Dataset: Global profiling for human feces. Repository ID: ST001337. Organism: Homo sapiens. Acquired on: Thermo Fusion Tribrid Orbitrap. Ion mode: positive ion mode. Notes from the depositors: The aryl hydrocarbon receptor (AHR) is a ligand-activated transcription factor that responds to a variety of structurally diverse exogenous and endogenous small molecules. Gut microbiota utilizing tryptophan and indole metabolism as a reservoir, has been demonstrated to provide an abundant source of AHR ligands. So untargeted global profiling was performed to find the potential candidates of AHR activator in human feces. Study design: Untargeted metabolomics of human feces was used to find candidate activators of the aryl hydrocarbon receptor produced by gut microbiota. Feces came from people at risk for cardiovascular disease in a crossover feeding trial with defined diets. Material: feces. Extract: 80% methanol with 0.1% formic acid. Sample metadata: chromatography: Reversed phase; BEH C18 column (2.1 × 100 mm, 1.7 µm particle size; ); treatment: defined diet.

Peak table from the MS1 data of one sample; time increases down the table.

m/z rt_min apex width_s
239.1391 3.16 5.0e5 7
253.1183 3.16 4.2e5 7
289.2122 3.16 3.9e5 7
275.1966 3.16 3.7e5 6
178.0500 3.16 3.0e5 6
334.1286 3.16 1.5e5 30
290.1711 3.16 1.4e5 18
354.1812 3.16 1.4e5 5
256.1544 3.16 1.2e5 6
243.1129 3.16 1.2e5 6
299.1714 3.16 9.4e4 5
219.0653 3.16 9.1e4 7
251.1391 3.18 8.6e5 7
277.1548 3.18 7.8e5 7
293.1860 3.18 6.7e5 6
253.0707 3.18 4.7e5 6
243.0864 3.18 3.8e5 7
260.0918 3.18 3.2e5 7
218.1391 3.18 2.0e5 9
225.0758 3.18 2.0e5 13
235.0602 3.18 1.7e5 12
342.1548 3.18 1.5e5 8
193.0496 3.18 1.3e5 19
336.1442 3.18 1.2e5 117
190.1075 3.18 1.1e5 39
176.0919 3.18 1.0e5 9
134.0967 3.18 9.7e4 12
350.1235 3.18 8.1e4 13
112.0760 3.20 1.2e6 12
195.0653 3.20 4.4e5 33
247.1078 3.20 4.0e5 11
216.1231 3.20 3.8e5 9
241.1183 3.20 3.5e5 15
224.1282 3.20 3.2e5 18
302.2075 3.20 2.8e5 8
230.1751 3.20 2.0e5 6
211.0602 3.20 1.9e5 13
346.1650 3.20 1.9e5 6
339.1551 3.20 1.9e5 9
234.0762 3.20 1.9e5 12
280.1293 3.20 1.7e5 13
336.1553 3.20 1.6e5 11
286.1074 3.20 1.3e5 7
294.0973 3.20 1.2e5 22
347.1238 3.22 1.0e6 6
146.0602 3.22 1.0e6 7
255.1340 3.22 5.2e5 7
118.0654 3.22 3.7e5 8
144.0810 3.22 3.5e5 6
187.1078 3.22 2.4e5 9
387.2717 3.22 2.3e5 9
132.0810 3.22 2.2e5 7
256.1769 3.22 9.5e4 5
141.1024 3.22 9.2e4 24
185.1173 3.22 8.8e4 6
239.1027 3.24 3.0e5 11
249.1235 3.24 2.9e5 9
260.1606 3.24 1.2e5 5
326.2076 3.24 9.7e4 26
245.1287 3.24 9.5e4 19
111.0637 3.24 8.2e4 13
152.0344 3.25 8.7e5 6
237.1599 3.25 6.6e5 7
226.1187 3.25 6.1e5 6
259.1765 3.25 4.2e5 5
150.1279 3.25 3.5e5 7
291.1340 3.25 2.8e5 18
264.1231 3.25 2.5e5 25
169.0609 3.25 2.5e5 5
266.1500 3.25 1.8e5 6
312.1793 3.25 1.6e5 7
332.2181 3.25 1.5e5 9
306.1700 3.25 1.4e5 6
252.1596 3.25 1.2e5 13
331.1976 3.25 1.1e5 6
294.1450 3.25 9.8e4 6
100.1124 3.25 9.4e4 19
325.1395 3.25 9.2e4 6
335.1602 3.25 8.2e4 7
298.1649 3.25 7.1e4 7
81.0702 3.27 1.3e6 13
209.1286 3.27 8.2e5 11
336.1919 3.27 2.9e5 7
192.0690 3.27 1.7e5 7
228.1020 3.27 1.5e5 8
177.1024 3.27 8.9e4 14
151.0391 3.27 8.6e4 9
164.0708 3.29 1.1e6 9
289.0708 3.29 6.1e5 5
272.1970 3.29 2.9e5 5
195.1605 3.29 2.0e5 5
274.1763 3.29 1.5e5 7
327.1915 3.29 1.2e5 8
157.0974 3.29 1.2e5 13
284.1493 3.29 9.7e4 14
194.1177 3.31 7.5e5 7
223.1078 3.31 5.2e5 7
169.0861 3.31 4.1e5 14
241.0820 3.31 3.8e5 5
321.1559 3.31 3.6e5 6
224.0555 3.31 2.9e5 5
228.0868 3.31 2.9e5 12
237.0871 3.31 2.6e5 9
343.1501 3.31 2.2e5 6
260.1130 3.31 1.7e5 11
223.0715 3.31 1.5e5 13
268.2021 3.31 1.1e5 5
112.0872 3.31 8.5e4 13
207.1129 3.33 4.2e5 7
293.1021 3.33 2.7e5 6
184.0606 3.33 1.7e5 12
178.1228 3.33 1.5e5 9
203.1392 3.33 1.3e5 10
281.1022 3.33 1.2e5 18
210.1320 3.33 1.1e5 7
286.1439 3.33 1.1e5 5
268.1546 3.33 9.1e4 6
135.0442 3.33 7.9e4 14
366.1661 3.35 6.7e5 6
293.1861 3.35 5.6e5 7
289.2123 3.35 2.7e5 12
174.1490 3.35 2.3e5 7
248.1858 3.35 2.1e5 5
214.1228 3.35 1.8e5 13
414.1186 3.35 1.5e5 5
282.1814 3.35 1.1e5 7
201.1235 3.35 1.1e5 8
90.5262 3.35 9.1e4 15
186.1490 3.37 7.7e5 6
251.1027 3.37 4.0e5 6
142.0501 3.37 2.2e5 11
227.0916 3.37 2.0e5 23
185.1650 3.37 1.5e5 18
283.2018 3.37 1.4e5 5
313.1759 3.37 1.3e5 20
274.1440 3.37 1.2e5 20
233.1285 3.37 1.0e5 11
260.1031 3.39 1.3e6 5
261.1309 3.39 1.3e6 4
268.1657 3.39 7.6e5 6
293.1134 3.39 4.0e5 7
306.1337 3.39 3.1e5 8
133.0862 3.39 2.6e5 5
278.1137 3.39 2.5e5 5
264.0868 3.39 2.1e5 10
301.1758 3.39 1.8e5 8
367.1502 3.39 1.4e5 11
155.1069 3.39 1.1e5 6
166.1228 3.39 9.4e4 8
116.0426 3.39 8.3e4 10
255.0977 3.39 8.1e4 7
125.0600 3.41 9.4e5 8
236.1031 3.41 5.0e5 7
296.1607 3.41 4.6e5 6
290.1388 3.41 4.5e5 8
237.1235 3.41 3.0e5 8
183.1017 3.41 2.6e5 8
237.0759 3.41 2.2e5 10
257.1022 3.41 1.9e5 10
228.6627 3.41 1.7e5 10
281.1133 3.41 1.3e5 5
96.9612 3.41 9.8e4 15
175.0755 3.41 7.9e4 27
237.1599 3.43 9.4e5 7
267.1341 3.43 5.9e5 7
176.1072 3.43 4.0e5 6
232.1082 3.43 1.7e5 6
192.1384 3.43 1.6e5 8
287.1603 3.43 1.6e5 8
275.1966 3.43 1.0e5 9
193.0497 3.43 9.3e4 19
211.0716 3.43 9.1e4 5
202.0863 3.43 8.9e4 5
172.1334 3.45 4.0e5 16
323.1966 3.45 3.2e5 6
295.1654 3.45 3.2e5 7
196.0606 3.45 1.6e5 6
234.1238 3.45 1.6e5 8
286.1076 3.45 1.4e5 12
195.0765 3.45 1.3e5 19
437.2034 3.45 1.3e5 13
188.0708 3.47 1.2e6 7
205.0973 3.47 5.3e5 8
279.2069 3.47 4.6e5 6
277.1185 3.47 2.9e5 9
455.2140 3.47 2.3e5 13
288.1920 3.47 1.6e5 5
199.1443 3.47 1.2e5 8
332.1816 3.47 1.2e5 12
322.1764 3.47 9.9e4 6
103.1233 3.47 9.0e4 21
143.1181 3.47 8.7e4 6
266.1501 3.47 8.6e4 5
346.1286 3.47 8.1e4 11
170.0966 3.47 7.9e4 22
273.1236 3.49 3.5e5 6
292.2121 3.49 3.0e5 6
259.2018 3.49 1.3e5 6
314.2076 3.49 1.3e5 8
143.1069 3.49 1.2e5 8
